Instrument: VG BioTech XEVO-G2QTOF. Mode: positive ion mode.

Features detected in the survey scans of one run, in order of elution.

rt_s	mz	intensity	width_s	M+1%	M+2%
413	528.194	1.2e2	4	-	-
414	441.305	3.2e2	2	-	-
414	171.146	1.8e2	2	-	-
414	130.969	1.6e2	1	-	-
414	435.321	1.4e2	2	-	-
414	102.033	1.3e2	2	-	-
414	558.261	1.2e2	4	-	-
414	689.356	3.8e2	5	49	29
414	211.170	3.4e2	3	-	-
414	423.291	2.7e2	2	-	-
414	201.162	2.5e2	5	-	-
414	293.207	1.8e2	2	-	-
414	1008.295	1.6e2	1	-	-
414	493.178	1.4e2	3	-	-
414	1009.065	1.2e2	2	-	-
414	181.120	3.5e2	2	-	-
414	1008.313	1.7e2	6	73	-
414	198.185	1.4e2	2	-	-
414	147.078	1.2e2	1	-	-
415	631.285	3.3e2	2	-	-
415	527.192	2.3e2	6	-	-
415	449.115	1.9e2	4	-	-
415	1008.565	1.4e2	4	-	-
415	327.230	1.4e2	2	-	-
415	579.181	1.2e2	2	-	-
415	184.984	3.1e2	7	-	-
415	199.135	2.3e2	3	-	-
415	110.020	2.6e2	5	-	-
415	543.235	1.3e2	3	-	-
415	90.506	2.5e2	6	-	-
415	534.222	1.7e2	3	-	-
416	630.268	3.6e2	3	-	-
416	181.124	2.7e2	2	-	-
416	672.361	1.8e2	2	-	-
416	439.242	1.3e2	2	-	-
416	672.338	1.4e2	4	-	-
416	94.045	1.3e2	4	-	-
416	142.121	1.2e2	6	-	-
416	175.150	1.2e2	3	-	-
416	128.952	1.6e2	3	-	-
416	355.103	1.6e2	4	-	-
416	186.959	1.4e2	4	-	-
416	149.929	1.4e2	3	-	-
416	155.106	1.3e2	4	-	-
416	90.501	1.2e2	4	-	-
416	455.285	1.2e2	4	-	-
418	158.965	3.6e2	3	-	-
418	648.218	2.1e2	4	-	-
418	148.058	2.7e2	3	-	-
418	223.990	1.7e2	3	-	-
418	195.992	1.5e2	3	-	-
418	251.197	1.2e2	6	-	-
418	181.121	1.2e2	2	-	-
418	158.153	4.8e2	5	-	-
418	156.989	2.2e2	4	-	-
418	147.930	1.4e2	4	-	-
418	493.184	1.3e2	4	-	-
419	211.166	2.2e2	4	-	-
419	541.214	1.6e2	2	-	-
419	112.517	1.2e2	7	-	-
419	163.038	2.7e2	4	-	-
419	188.959	1.5e2	6	-	-
419	224.161	1.2e2	2	-	-
419	113.059	1.2e2	4	-	-
419	130.007	1.2e2	1	-	-
420	678.271	2.3e2	2	-	-
420	183.135	1.7e2	4	-	-
420	186.979	1.3e2	2	-	-
420	149.929	1.5e2	2	-	-
420	102.033	1.4e2	4	-	-
420	113.017	2.2e2	2	-	-
420	223.061	2.0e2	3	-	-
420	224.167	1.8e2	1	-	-
420	211.171	1.2e2	2	-	-
420	186.983	2.0e2	3	-	-
421	677.259	2.2e2	2	-	-
421	158.003	1.6e2	8	-	-
421	541.220	1.2e2	2	-	-
421	111.520	2.2e2	7	-	-
421	523.208	1.6e2	1	-	-
421	153.129	1.4e2	2	-	-
421	156.990	1.8e2	4	-	-
421	527.180	1.6e2	2	-	-
421	190.956	1.2e2	2	-	-
421	148.060	2.2e2	2	-	-
421	113.019	1.8e2	2	-	-
421	558.242	1.3e2	1	-	-
422	90.505	2.5e2	1	-	-
422	186.956	1.8e2	7	-	-
422	203.178	1.7e2	1	-	-
422	182.989	1.2e2	1	-	-
422	541.232	1.6e2	2	-	-
422	171.147	1.6e2	1	-	-
422	291.195	2.3e2	2	-	-
422	900.284	2.1e2	1	-	-
423	343.225	1.3e2	2	-	-
423	186.979	1.3e2	2	-	-
423	251.137	3.2e2	3	-	-
423	449.109	2.9e2	5	-	-
423	139.990	2.4e2	1	-	-
423	223.989	1.8e2	3	-	-
423	141.002	1.5e2	2	-	-
423	677.278	1.3e2	3	-	-
423	109.102	1.1e2	1	-	-
423	195.993	1.8e2	2	-	-
423	169.981	1.4e2	2	-	-
423	163.039	3.4e2	4	-	-
423	111.524	1.7e2	3	-	-
423	900.878	1.4e2	2	-	-
423	1125.101	1.3e2	2	-	-
423	1124.117	2.5e2	1	75	-
423	648.227	1.3e2	2	-	-
423	558.243	1.3e2	3	-	-
424	558.258	1.9e2	3	-	-
424	147.118	1.6e2	3	-	-
424	649.213	1.5e2	1	-	-
424	900.104	1.9e2	3	-	-
424	648.201	1.8e2	3	-	-
424	899.489	1.6e2	1	79	-
424	182.985	1.4e2	2	-	-
424	139.987	2.6e2	8	-	-
424	1123.872	2.0e2	2	85	-
424	267.193	1.4e2	4	-	-
424	899.684	1.3e2	2	-	-
424	91.502	1.2e2	5	-	-
424	675.273	2.0e2	1	67	-
424	199.166	1.4e2	2	-	-
425	149.131	1.4e2	2	-	-
425	1123.856	2.0e2	3	78	-
425	130.968	1.8e2	3	-	-
425	1124.346	1.1e2	3	133	-
425	169.977	1.7e2	3	-	-
425	295.229	1.4e2	1	-	-
425	188.960	1.3e2	2	-	-
425	224.168	1.9e2	1	-	-
425	899.508	1.3e2	2	75	-
425	1124.091	1.2e2	3	-	-
426	224.161	1.6e2	4	-	-
426	511.193	1.2e2	4	-	-
426	113.016	1.8e2	3	-	-
426	154.990	1.5e2	5	-	-
426	1124.142	1.2e2	2	-	-
426	186.981	2.3e2	4	-	-
426	269.213	1.3e2	3	-	-
426	527.198	1.8e2	5	-	-
426	293.209	1.6e2	6	-	-
426	224.173	1.6e2	3	-	-
427	110.020	3.1e2	7	-	-
427	185.152	1.6e2	4	-	-
428	102.034	1.7e2	3	-	-
428	223.989	1.7e2	4	-	-
429	541.217	4.1e2	4	39	-
429	199.171	1.6e2	5	-	-
429	541.205	5.1e2	4	32	-
429	648.200	2.1e2	3	-	-
429	195.993	1.3e2	5	-	-
429	251.135	3.3e2	6	-	-
429	141.983	1.9e2	1	-	-
429	433.327	1.2e2	2	-	-
429	537.215	1.9e2	2	-	-
429	648.216	1.8e2	4	-	-
429	110.017	1.8e2	2	-	-
430	153.127	2.7e2	2	-	-
430	130.050	2.2e2	2	-	-
430	167.144	1.5e2	2	-	-
430	154.987	1.3e2	3	-	-
430	483.204	1.1e2	2	-	-
430	251.140	2.5e2	4	-	-
430	130.967	1.6e2	1	-	-
430	527.192	3.1e2	2	-	-
430	188.956	1.6e2	3	-	-
430	94.044	1.6e2	1	-	-
430	171.147	1.5e2	3	-	-
430	186.976	1.4e2	3	-	-
430	224.171	1.3e2	1	-	-
431	355.101	1.6e2	3	-	-
431	139.991	1.2e2	2	-	-
431	648.205	2.0e2	3	-	-
431	525.246	2.7e2	2	-	-
431	148.058	1.2e2	2	-	-
432	570.291	1.2e2	3	-	-
432	449.108	2.6e2	2	-	-
432	90.508	2.6e2	3	-	-
432	648.195	1.6e2	3	-	-
432	185.153	1.2e2	2	-	-
432	130.965	1.7e2	3	-	-
432	190.958	1.3e2	2	-	-
432	293.209	1.3e2	4	-	-
433	524.232	1.5e2	1	-	-
433	183.137	1.4e2	3	-	-
433	184.985	3.7e2	6	-	-
433	151.036	1.6e2	2	-	-
433	295.234	1.6e2	2	-	-
433	525.226	4.7e2	3	-	-
433	186.956	1.7e2	2	-	-
433	156.990	1.6e2	4	-	-
433	147.931	1.5e2	7	-	-
433	153.123	1.2e2	1	-	-
433	214.251	1.2e2	2	-	-
434	542.264	2.0e2	2	-	-
